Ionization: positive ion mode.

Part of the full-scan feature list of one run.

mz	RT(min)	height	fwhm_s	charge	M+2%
576.535	16.30	5.5e1	4	-	-
182.189	16.30	3.5e1	7	-	-
563.520	16.30	2.8e1	3	-	-
526.530	16.31	3.4e1	5	-	-
631.580	16.31	3.2e1	5	-	-
700.677	16.31	2.4e1	6	-	-
625.646	16.31	2.2e1	6	-	-
927.243	16.31	1.9e1	12	-	-
497.493	16.31	1.5e1	4	-	-
548.507	16.32	4.3e1	8	-	-
662.656	16.32	4.2e1	7	-	-
357.263	16.32	3.9e1	3	-	-
484.385	16.32	1.9e1	5	-	-
415.299	16.32	1.7e1	5	-	-
504.443	16.32	1.6e1	4	-	-
438.388	16.32	1.5e1	7	-	-
680.567	16.32	1.2e1	4	-	-
250.176	16.32	1.1e1	4	-	-
143.958	16.33	3.9e1	11	-	-
140.995	16.33	3.7e1	17	-	-
614.557	16.33	3.3e1	6	-	-
633.610	16.33	2.8e1	5	-	-
525.507	16.33	2.7e1	9	-	-
688.658	16.33	2.1e1	5	-	-
482.472	16.33	1.7e1	4	-	-
492.448	16.33	1.5e1	3	-	-
284.919	16.33	1.5e1	3	-	-
668.598	16.33	1.4e1	3	-	-
149.023	16.33	1.2e1	4	-	-
139.985	16.34	5.6e1	7	-	-
646.615	16.34	5.0e1	14	-	-
644.605	16.34	4.5e1	7	-	-
182.192	16.34	4.1e1	7	-	-
619.575	16.34	3.8e1	6	-	-
567.562	16.34	3.7e1	6	-	-
366.319	16.34	1.5e1	3	-	-
738.662	16.34	1.1e1	3	-	-
632.593	16.35	4.9e1	5	-	-
535.503	16.35	2.7e1	5	-	-
391.283	16.35	2.1e1	4	-	-
113.966	16.35	1.2e1	5	-	-
524.510	16.35	4.8e1	13	-	-
540.541	16.35	4.6e1	12	-	-
674.653	16.35	3.1e1	3	-	-
103.955	16.35	3.0e1	9	-	-
577.547	16.35	2.7e1	4	-	-
537.507	16.35	2.7e1	5	-	-
556.576	16.35	2.3e1	13	-	-
601.547	16.35	1.8e1	5	-	-
584.610	16.35	1.7e1	3	-	-
486.486	16.35	1.3e1	5	-	-
600.536	16.36	2.9e1	5	-	-
583.597	16.36	2.7e1	5	-	-
607.598	16.37	3.7e1	3	-	-
593.583	16.37	3.6e1	6	-	-
574.525	16.37	3.5e1	6	-	-
658.613	16.37	3.5e1	4	-	-
496.476	16.37	2.7e1	5	-	-
506.458	16.37	2.2e1	6	-	-
380.338	16.37	1.5e1	3	-	-
101.010	16.37	1.0e1	4	-	-
554.555	16.38	5.4e1	22	-	-
595.598	16.38	3.3e1	4	-	-
546.492	16.38	3.0e1	4	-	-
649.647	16.38	2.3e1	5	-	-
145.956	16.38	2.2e1	7	-	-
512.400	16.38	1.0e1	4	-	-
621.610	16.39	3.6e1	3	-	-
605.583	16.39	3.4e1	6	-	-
633.595	16.39	2.9e1	4	-	-
513.413	16.39	1.2e1	5	-	-
485.377	16.40	1.8e1	4	-	-
619.439	16.40	1.7e1	3	-	-
438.380	16.40	1.6e1	3	-	-
112.086	16.40	1.6e1	7	-	-
100.011	16.40	1.5e1	7	-	-
667.692	16.40	1.2e1	3	-	-
632.601	16.40	5.6e1	24	-	-
562.525	16.40	4.6e1	15	-	-
184.984	16.40	4.5e1	11	-	-
624.622	16.40	4.1e1	5	-	-
136.020	16.40	1.5e1	3	-	-
595.588	16.41	3.7e1	10	-	-
581.586	16.41	3.5e1	3	-	-
358.260	16.41	1.2e1	5	-	-
477.413	16.41	9.5e0	4	-	-
182.187	16.42	4.7e1	13	-	-
688.646	16.42	3.8e1	6	-	-
548.507	16.42	3.8e1	4	-	-
619.591	16.42	3.3e1	22	-	-
560.507	16.42	3.1e1	11	1	-
583.578	16.42	3.1e1	3	-	-
551.525	16.42	2.4e1	5	-	-
559.496	16.42	1.9e1	7	-	-
659.620	16.42	1.8e1	6	-	-
721.493	16.42	1.1e1	6	-	-
406.321	16.43	4.1e1	6	-	-
429.325	16.43	2.4e1	6	-	-
635.627	16.43	2.2e1	3	-	-
336.317	16.43	1.6e1	5	-	-
145.954	16.43	1.4e1	7	-	-
691.500	16.43	1.1e1	5	-	-
640.658	16.43	1.1e1	6	-	-
616.568	16.44	4.5e1	14	-	-
646.632	16.44	4.3e1	3	1	-
644.594	16.44	3.8e1	7	-	-
526.530	16.44	3.7e1	3	-	-
546.498	16.44	2.9e1	4	-	-
637.651	16.44	2.6e1	3	-	-
113.012	16.44	1.5e1	3	-	-
499.364	16.44	1.1e1	7	-	-
564.536	16.45	5.5e1	4	-	-
385.290	16.45	3.0e1	5	-	-
654.598	16.45	2.2e1	6	-	-
565.550	16.46	3.4e1	6	-	-
542.552	16.46	2.2e1	10	-	-
705.682	16.46	1.5e1	3	-	-
550.524	16.46	5.7e1	23	-	-
568.569	16.46	5.6e1	15	-	-
623.616	16.46	4.0e1	11	-	-
520.480	16.46	3.3e1	4	-	-
581.575	16.46	3.3e1	6	-	-
534.497	16.46	3.2e1	7	-	-
549.504	16.46	2.7e1	6	-	-
647.615	16.46	2.4e1	5	-	-
675.638	16.46	2.2e1	5	-	-
563.521	16.46	2.1e1	3	-	-
223.989	16.46	2.0e1	6	-	-
744.594	16.46	1.9e1	2	-	-
327.249	16.46	1.4e1	6	-	-
552.540	16.47	5.5e1	9	-	-
596.592	16.47	5.1e1	4	-	-
646.621	16.47	4.8e1	5	-	-
602.558	16.47	4.3e1	7	-	-
630.580	16.47	4.3e1	16	-	-
652.669	16.47	2.8e1	12	-	-
539.524	16.47	2.7e1	5	-	-
505.444	16.48	2.3e1	4	-	-
649.628	16.48	2.1e1	2	-	-
484.481	16.48	1.8e1	5	-	-
690.672	16.48	1.7e1	3	-	-
716.675	16.48	1.5e1	5	-	-
624.632	16.49	4.2e1	4	-	-
103.957	16.49	3.0e1	20	-	-
637.629	16.49	2.9e1	3	-	-
688.643	16.49	2.7e1	3	-	-
615.542	16.49	2.1e1	3	-	-
149.927	16.49	1.4e1	4	-	-
605.559	16.50	2.8e1	5	-	-
525.500	16.50	2.7e1	5	-	-
496.482	16.50	2.6e1	4	-	-
751.522	16.50	2.1e1	5	-	-
441.340	16.50	1.9e1	2	-	-
170.094	16.50	1.6e1	7	-	-
406.330	16.51	4.2e1	6	-	-
664.668	16.51	3.2e1	9	-	-
680.674	16.51	2.3e1	4	-	-
599.517	16.51	1.4e1	5	-	-
469.448	16.51	1.2e1	4	-	-
765.524	16.51	1.0e1	3	-	-
591.557	16.51	3.2e1	8	-	-
526.526	16.51	2.9e1	3	-	-
661.642	16.51	2.2e1	4	-	-
438.383	16.51	2.1e1	6	-	-
613.540	16.51	1.5e1	6	-	-
685.436	16.51	1.3e1	8	-	-
455.351	16.51	1.1e1	3	-	-
618.599	16.52	5.0e1	3	-	-
583.587	16.52	2.2e1	3	-	-
575.515	16.52	2.1e1	4	-	-
186.980	16.52	1.4e1	10	-	-
261.128	16.52	1.2e1	4	-	-
660.629	16.53	3.6e1	8	-	-
313.235	16.53	3.2e1	7	-	-
496.470	16.53	2.9e1	6	-	-
143.960	16.53	2.7e1	5	-	-
643.569	16.53	1.7e1	5	-	-
533.357	16.53	1.3e1	4	-	-
338.338	16.54	5.5e1	19	-	-
324.326	16.54	3.6e1	3	-	-
443.330	16.54	2.7e1	7	-	-
560.519	16.54	2.5e1	8	-	-
688.665	16.54	2.5e1	7	-	-
335.276	16.54	1.6e1	6	-	-
541.550	16.54	1.4e1	3	-	-
689.511	16.54	1.2e1	3	-	-
142.989	16.54	9.9e0	5	-	-
146.980	16.55	5.0e1	65	-	-
648.622	16.55	4.7e1	5	-	-
401.287	16.55	3.5e1	6	-	-
415.292	16.55	1.4e1	4	-	-
129.986	16.55	1.4e1	4	-	-
380.336	16.55	1.2e1	7	-	-
638.210	16.56	4.3e1	7	-	-
512.511	16.56	3.7e1	8	-	-
658.610	16.56	3.4e1	4	-	-
111.520	16.56	2.0e1	4	-	-
243.886	16.56	1.7e1	4	-	-
665.670	16.56	1.5e1	4	-	-
713.646	16.56	1.2e1	4	-	-
538.536	16.57	4.9e1	3	-	-
613.175	16.57	3.7e1	6	-	-
406.323	16.57	3.5e1	7	-	-
649.642	16.57	2.7e1	4	-	-
105.954	16.57	1.8e1	13	-	-
596.605	16.57	5.1e1	20	-	-
663.455	16.57	2.2e1	5	-	-
557.452	16.57	1.7e1	11	-	-
223.985	16.57	1.5e1	6	-	-
562.526	16.58	3.9e1	3	-	-
510.491	16.58	3.8e1	18	-	-
586.525	16.58	2.4e1	6	-	-
589.536	16.58	2.2e1	8	-	-
640.198	16.58	1.9e1	6	-	-
646.612	16.59	4.4e1	10	-	-
644.603	16.59	4.4e1	6	-	-
581.579	16.59	3.5e1	5	-	-
508.467	16.59	2.6e1	8	-	-
549.492	16.59	2.5e1	3	-	-
547.494	16.59	2.0e1	5	-	-
685.625	16.59	1.5e1	4	-	-
102.073	16.59	1.5e1	3	-	-
718.715	16.59	1.4e1	4	-	-
662.651	16.60	3.7e1	5	-	-
413.269	16.60	3.6e1	5	-	-
273.160	16.60	2.9e1	8	-	-
556.578	16.60	2.4e1	10	-	-
519.452	16.60	2.3e1	5	-	-
511.476	16.60	1.4e1	4	-	-
631.114	16.60	9.1e0	4	-	-
632.606	16.61	5.1e1	3	-	-
648.634	16.61	4.5e1	5	-	-
371.269	16.61	2.8e1	4	-	-
184.984	16.61	2.2e1	9	-	-
619.439	16.61	2.1e1	4	-	-
577.392	16.61	1.9e1	4	-	-
505.433	16.61	1.9e1	10	-	-
486.368	16.61	1.3e1	4	-	-
548.516	16.62	3.1e1	7	-	-
579.569	16.62	2.9e1	4	-	-
102.087	16.62	2.2e1	5	-	-
529.428	16.62	2.1e1	5	-	-
659.612	16.62	1.9e1	4	-	-
512.414	16.62	1.3e1	7	-	-
141.961	16.62	3.7e1	7	-	-
656.590	16.62	2.5e1	5	-	-
720.681	16.62	1.5e1	5	-	-
622.613	16.63	5.5e1	14	-	-
624.635	16.63	4.3e1	8	-	-
526.529	16.63	3.6e1	15	-	-
143.959	16.63	2.6e1	6	-	-
139.988	16.63	2.5e1	8	-	-
496.479	16.63	2.4e1	5	-	-
587.536	16.63	2.0e1	5	-	-
528.411	16.63	1.8e1	8	-	-
427.295	16.63	1.1e1	5	-	-
552.536	16.64	4.2e1	4	-	-
554.563	16.64	4.2e1	3	-	-
658.619	16.64	2.9e1	5	-	-
591.570	16.64	2.3e1	4	-	-
494.460	16.64	2.2e1	7	-	-
702.673	16.64	1.9e1	3	-	-
513.520	16.64	1.2e1	8	-	-
495.461	16.64	1.2e1	5	-	-
182.188	16.65	4.3e1	6	-	-
660.621	16.65	4.0e1	6	-	-
638.648	16.65	3.3e1	6	-	-
445.309	16.65	3.1e1	11	-	-
614.557	16.65	2.3e1	5	-	-
341.266	16.65	1.9e1	3	-	-
357.259	16.66	4.7e1	21	-	-
508.481	16.66	2.1e1	3	-	-
136.023	16.66	1.6e1	7	-	-
504.458	16.66	1.5e1	3	-	-
112.084	16.66	1.3e1	4	-	-
622.623	16.67	5.5e1	9	-	-
480.446	16.67	1.9e1	7	-	-
399.309	16.68	3.0e1	7	-	-
619.578	16.68	2.3e1	4	-	-
602.552	16.68	3.4e1	3	-	-
591.557	16.68	3.0e1	5	-	-
690.659	16.68	2.2e1	3	-	-
112.017	16.68	2.0e1	3	-	-
575.551	16.68	1.4e1	5	-	-
783.563	16.69	5.7e1	4	-	-
401.283	16.69	3.8e1	6	-	-
548.508	16.69	3.1e1	9	-	-
603.566	16.69	1.4e1	4	-	-
648.643	16.70	4.2e1	8	-	-
512.504	16.70	3.2e1	9	-	-
645.607	16.70	2.1e1	5	-	-
553.547	16.71	2.8e1	3	-	-
676.662	16.72	3.4e1	14	-	-
534.499	16.72	2.7e1	6	-	-
567.548	16.72	2.3e1	4	-	-
692.681	16.72	2.2e1	5	-	-
547.478	16.72	2.2e1	5	-	-
763.531	16.72	1.2e1	5	-	-
604.573	16.73	4.9e1	4	-	-
702.650	16.73	3.1e1	6	-	-
520.475	16.73	2.9e1	3	-	-
507.451	16.73	2.4e1	3	-	-
631.583	16.73	2.1e1	2	-	-
583.595	16.73	2.0e1	4	-	-
327.237	16.73	1.4e1	5	-	-
111.520	16.73	1.1e1	8	-	-
602.561	16.73	4.2e1	5	-	-
664.672	16.73	3.1e1	9	-	-
704.699	16.73	3.0e1	5	-	-
678.680	16.73	2.5e1	4	-	-
102.086	16.73	2.1e1	8	-	-
663.644	16.73	1.7e1	5	-	-
650.648	16.74	4.2e1	8	-	-
562.532	16.74	3.7e1	6	-	-
524.520	16.74	3.3e1	6	-	-
644.601	16.74	3.3e1	6	-	-
581.579	16.74	3.2e1	4	-	-
489.337	16.74	2.4e1	13	-	-
628.574	16.74	2.1e1	4	-	-
129.987	16.74	1.6e1	14	-	-
618.585	16.75	5.0e1	14	-	-
217.102	16.75	2.7e1	10	-	-
518.440	16.75	2.4e1	4	-	-
511.504	16.75	1.9e1	3	-	-
668.597	16.75	1.7e1	5	-	-
715.198	16.75	1.4e1	4	-	-
648.622	16.76	4.5e1	6	1	-
399.301	16.76	3.3e1	6	-	-
595.588	16.76	3.3e1	11	-	-
635.623	16.76	3.1e1	20	-	-
548.518	16.76	3.1e1	4	-	-
508.487	16.76	2.8e1	3	-	-
661.632	16.76	2.2e1	8	-	-
698.654	16.76	1.7e1	4	-	-
538.533	16.77	4.4e1	7	-	-
666.683	16.77	2.5e1	11	-	-
394.293	16.77	2.4e1	5	-	-
665.672	16.77	2.1e1	7	-	-
554.563	16.78	4.1e1	10	-	-
609.606	16.78	3.5e1	16	-	-
605.570	16.78	3.0e1	8	-	-
528.434	16.78	2.5e1	5	-	-
141.960	16.78	2.3e1	4	-	-
506.464	16.78	2.3e1	6	-	-
261.137	16.78	2.2e1	4	-	-
468.388	16.78	1.6e1	4	-	-
701.566	16.78	1.0e1	3	-	-
357.258	16.79	4.7e1	10	-	-
540.533	16.79	3.7e1	4	-	-
525.515	16.79	2.6e1	9	-	-
273.165	16.79	2.4e1	8	-	-
716.696	16.79	2.0e1	4	-	-
184.984	16.79	1.9e1	2	-	-
407.332	16.79	1.5e1	5	-	-
689.651	16.79	1.5e1	6	-	-
331.214	16.79	1.4e1	4	-	-
578.554	16.79	5.8e1	15	-	-
649.638	16.79	2.5e1	5	-	-
556.582	16.79	1.8e1	4	-	-
528.532	16.79	1.5e1	3	-	-
610.189	16.79	1.4e1	5	-	-
452.402	16.79	1.4e1	8	-	-
618.594	16.80	4.9e1	7	-	-
551.528	16.80	2.5e1	4	-	-
521.471	16.80	2.4e1	3	-	-
341.258	16.80	2.1e1	4	-	-
589.532	16.80	1.8e1	5	-	-
522.494	16.81	3.7e1	13	-	-
539.526	16.81	2.6e1	2	-	-
658.494	16.81	1.9e1	6	-	-
250.171	16.81	1.6e1	3	-	-
595.598	16.82	4.6e1	7	-	-
540.541	16.82	4.2e1	12	-	-
663.456	16.82	3.3e1	9	-	-
484.481	16.82	2.5e1	6	-	-
659.633	16.82	1.9e1	4	-	-
105.956	16.82	1.0e1	4	-	-
611.497	16.82	9.1e0	4	-	-
590.554	16.83	5.3e1	17	-	-
338.344	16.83	4.3e1	6	-	-
493.450	16.83	1.7e1	5	-	-
477.414	16.83	1.6e1	4	-	-
464.417	16.83	1.3e1	7	-	-
513.519	16.83	1.0e1	5	-	-
182.189	16.84	4.5e1	9	-	-
629.562	16.84	2.6e1	6	-	-
654.608	16.84	2.2e1	5	-	-
643.573	16.84	2.1e1	4	-	-
702.682	16.84	1.9e1	5	-	-
469.442	16.84	9.1e0	3	-	-
662.648	16.84	4.3e1	11	-	-
621.602	16.84	3.7e1	8	-	-
633.591	16.84	3.6e1	6	-	-
424.355	16.84	1.7e1	3	-	-
581.578	16.85	3.3e1	4	-	-
553.544	16.85	3.2e1	6	-	-
512.513	16.85	3.1e1	10	-	-
534.493	16.85	2.9e1	3	-	-
497.468	16.85	1.8e1	6	-	-
547.372	16.85	1.5e1	5	-	-
